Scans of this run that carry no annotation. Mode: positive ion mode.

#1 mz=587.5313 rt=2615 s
strong (>30%): 270.2160 269.2169 271.2079
medium (5-30%): 204.2370 282.3181 203.1364 287.2346 288.2811 187.2024 272.1802

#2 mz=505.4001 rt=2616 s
strong (>30%): 487.6866 496.9554 297.0114 375.4368 418.2696 378.8362 207.1804
medium (5-30%): 463.4377 369.3018 235.1769

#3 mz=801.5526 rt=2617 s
strong (>30%): 184.0148 784.2404 219.1822 460.3201 662.1881
medium (5-30%): 703.5780 362.4086 582.4639 672.3197 758.4930

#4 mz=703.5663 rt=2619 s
strong (>30%): 184.1196
medium (5-30%): 685.5756 644.7819 667.5610 531.3628 633.8724 536.1924 185.1418 451.4256
weak (<5%): 485.3854

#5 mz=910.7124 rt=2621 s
strong (>30%): 283.0182
medium (5-30%): 284.0210 184.0734 650.5145 628.5372 398.6747
weak (<5%): 344.7773 453.8009 645.2529

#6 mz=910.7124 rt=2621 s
strong (>30%): 650.6650 283.0136
medium (5-30%): 649.5536 628.5668 651.5844 284.0211
weak (<5%): 284.8774 872.7708 627.6711 668.5720

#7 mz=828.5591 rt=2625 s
strong (>30%): 810.7032 184.0550 688.6483
medium (5-30%): 563.8093 769.5039 811.6753 754.5874 812.3477 741.6128 606.3904

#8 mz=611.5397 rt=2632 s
strong (>30%): 356.1138 269.2400 307.2506 355.1296 203.1331 287.2017
medium (5-30%): 281.2225 369.3264 191.1474 289.3203

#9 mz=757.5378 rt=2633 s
strong (>30%): 184.0729 339.2886
medium (5-30%): 155.0101 185.0771 186.0773 359.0259 299.0602 149.0454 265.2512 281.0529

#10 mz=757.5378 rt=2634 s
strong (>30%): 339.3903 739.6265
medium (5-30%): 519.3481 665.6738 184.1536 471.4314 698.5759 419.2182 697.6401 683.5498

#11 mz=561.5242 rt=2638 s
strong (>30%): 225.2420 281.2835 319.2236 321.3427 263.3278 501.3291
medium (5-30%): 543.5057 542.7919 531.6094 544.4276

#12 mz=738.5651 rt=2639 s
strong (>30%): 603.5811 265.2400 303.3075 475.3601 401.3607 184.0411
medium (5-30%): 419.3696 247.2729 154.9986 457.3563

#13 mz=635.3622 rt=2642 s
strong (>30%): 429.2728 243.0878 579.4320
medium (5-30%): 430.2618 253.0893 337.2384 577.3243 226.0580 225.1489 338.1944

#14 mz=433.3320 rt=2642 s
strong (>30%): 98.9842
medium (5-30%): 210.9497 208.9528
weak (<5%): 320.9191 149.0232 212.9470 322.9156

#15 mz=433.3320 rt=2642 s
strong (>30%): 320.8948 322.9511
medium (5-30%): 377.1249 324.0213 274.9397 318.9340 321.9023 141.0554 222.1096 209.0275

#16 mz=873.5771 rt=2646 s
strong (>30%): 613.5685 612.6141
medium (5-30%): 855.7330 611.5287 856.7090 688.7488 674.5902 786.4681 560.3506 549.6727

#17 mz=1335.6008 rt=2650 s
strong (>30%): 1250.8966
medium (5-30%): 970.6753 969.4841 699.1864 984.1370 1317.6038 655.3016 968.5591 1231.5980 1161.7130

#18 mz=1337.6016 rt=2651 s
strong (>30%): 701.4052 1252.8503
medium (5-30%): 700.5092 698.1135 529.9553 1319.1421
weak (<5%): 1279.8159 703.7090 1249.0742 1191.9280

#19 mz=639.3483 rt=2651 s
strong (>30%): 639.3472
medium (5-30%): 432.1779 433.1805 368.2062 431.1745 369.2092 312.1437
weak (<5%): 367.2032 311.1405 313.1462

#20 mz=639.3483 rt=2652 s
strong (>30%): 432.1946 433.1885 376.1391 431.2299 377.1140
medium (5-30%): 375.1231 353.3126 368.1850 583.3176 369.2727

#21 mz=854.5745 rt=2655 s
strong (>30%): 767.6433 795.7461 836.8717 837.6392 845.7100 702.2257
medium (5-30%): 599.7760 594.7030 783.5752 695.2977

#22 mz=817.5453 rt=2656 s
strong (>30%): 799.5291 800.6582 758.5338 293.9433 634.5046 562.3012
medium (5-30%): 688.5336 526.4532 757.7225 219.2377

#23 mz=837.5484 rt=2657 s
strong (>30%): 819.3789 778.7637 499.3004 699.4664 702.3639 476.1969 459.2757
medium (5-30%): 680.3226 184.0567 793.9879

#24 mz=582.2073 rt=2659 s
strong (>30%): 526.3939 525.2687
medium (5-30%): 563.7491 428.2449 269.9969 442.1773 507.5083 546.1127 473.2161 521.3614

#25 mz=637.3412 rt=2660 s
strong (>30%): 431.2054 375.1502
medium (5-30%): 367.2386 353.2268
weak (<5%): 581.3651 385.3517 417.2002 337.2046 311.1599 281.1227

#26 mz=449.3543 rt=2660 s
strong (>30%): 149.0231 150.0264
medium (5-30%): 151.0281 449.3568 325.7511 191.0067 177.8590 331.1631 201.1775 235.8767

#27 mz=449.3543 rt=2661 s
strong (>30%): 290.1729 291.1225 141.0533 289.1454 142.1624
medium (5-30%): 393.1483 85.0824 308.2012 143.1628 243.0027

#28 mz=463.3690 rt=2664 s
strong (>30%): 445.4054 304.2879 291.2301 305.2079 309.2808 290.2227 156.1357 322.1583 157.1193 141.1092

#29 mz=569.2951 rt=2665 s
strong (>30%): 457.1687
medium (5-30%): 401.1064 513.2316

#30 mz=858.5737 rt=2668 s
strong (>30%): 184.0358 841.5322 799.5981 620.2773
medium (5-30%): 742.5039 578.4187 617.7277 283.0778 802.3629 651.6926

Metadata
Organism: Homo sapiens
Mass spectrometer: LTQ Orbitrap Velos
This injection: material: cultured lung cells, lipid extract; strain: Calu-3; extract: MPLEx chloroform/methanol, organic phase (lipids); treatment: mock infection; time: 12 h; method: lipidomics LC-MS/MS, positive mode, C18 column, LTQ Orbitrap Velos
Title: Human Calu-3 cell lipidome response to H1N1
